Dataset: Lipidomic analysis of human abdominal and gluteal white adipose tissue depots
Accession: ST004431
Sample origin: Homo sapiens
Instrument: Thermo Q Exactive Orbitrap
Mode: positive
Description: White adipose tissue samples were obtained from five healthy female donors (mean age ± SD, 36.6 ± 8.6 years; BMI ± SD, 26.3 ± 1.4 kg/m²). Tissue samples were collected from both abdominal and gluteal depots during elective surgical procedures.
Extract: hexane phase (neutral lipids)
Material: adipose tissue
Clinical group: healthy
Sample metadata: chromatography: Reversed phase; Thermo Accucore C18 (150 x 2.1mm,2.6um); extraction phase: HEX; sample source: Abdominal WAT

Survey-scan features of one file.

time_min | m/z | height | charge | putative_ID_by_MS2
17.16 | 840.7079 | 6.4e6 | 1 | TG 50:6, C53H90O6 [M+NH4]+
17.16 | 843.7041 | 1.9e6 | 1 |
17.20 | 916.7965 | 1.1e7 | 1 |
17.20 | 921.7515 | 7.1e6 | 1 |
17.20 | 776.6766 | 3.7e6 | 1 | TG 45:3, C48H86O6 [M+NH4]+
17.20 | 838.7490 | 3.1e6 | 1 |
17.20 | 802.6924 | 2.4e6 | 1 | TG 47:4, C50H88O6 [M+NH4]+
17.30 | 743.6163 | 4.1e7 | 1 |
17.30 | 890.7809 | 3.4e7 | 1 | C55H104NO7+
17.30 | 895.7360 | 1.6e7 | 1 |
17.30 | 759.5903 | 6.8e6 | 1 |
17.30 | 911.7105 | 1.9e6 | 1 |
17.34 | 738.6615 | 2.2e8 | 1 | TG 42:1, C45H84O6 [M+NH4]+
17.34 | 795.6474 | 2.6e7 | 1 | C49H88NaO6+
17.34 | 811.6228 | 5.2e6 | 1 |
17.38 | 790.6921 | 2.1e8 | 1 | TG 46:3, C49H88O6 [M+NH4]+
17.38 | 495.4416 | 1.7e6 | 1 |
17.43 | 712.6457 | 1.6e8 | 1 | TG 40:0, C43H82O6 [M+NH4]+
17.43 | 717.6008 | 1.8e7 | 1 | C43H82O6 [M+Na]+
17.43 | 864.7649 | 1.0e7 | 1 | C53H102NO7+
17.43 | 733.5749 | 2.8e6 | 1 | C43H82KO6+
17.47 | 764.6769 | 3.0e8 | 1 |
17.47 | 816.7080 | 1.9e8 | 1 |
17.47 | 769.6318 | 3.6e7 | 1 |
17.47 | 785.6068 | 6.6e6 | 1 |
17.47 | 867.7265 | 3.8e6 | - |
17.47 | 467.4099 | 3.1e6 | 1 | C29H55O4+
17.47 | 439.3786 | 1.9e6 | 1 | C27H52O5 [M+H-H2O]+
17.47 | 834.7185 | 1.6e6 | 1 |
17.52 | 918.7547 | 5.6e6 | 1 | C59H100NO6+
17.56 | 994.3300 | 3.4e6 | 1 |
17.56 | 866.7780 | 3.4e6 | - |
17.56 | 904.7952 | 1.5e6 | 1 |
17.60 | 821.6630 | 2.5e7 | 1 |
17.60 | 880.7174 | 1.9e7 | 1 |
17.60 | 837.6386 | 5.4e6 | 1 |
17.60 | 885.6719 | 2.8e6 | 1 |
17.78 | 842.7237 | 1.3e8 | 1 | TG 50:5, C53H92O6 [M+NH4]+
17.78 | 868.7394 | 6.3e7 | - |
17.78 | 847.6789 | 2.1e7 | 1 | C53H92NaO6+
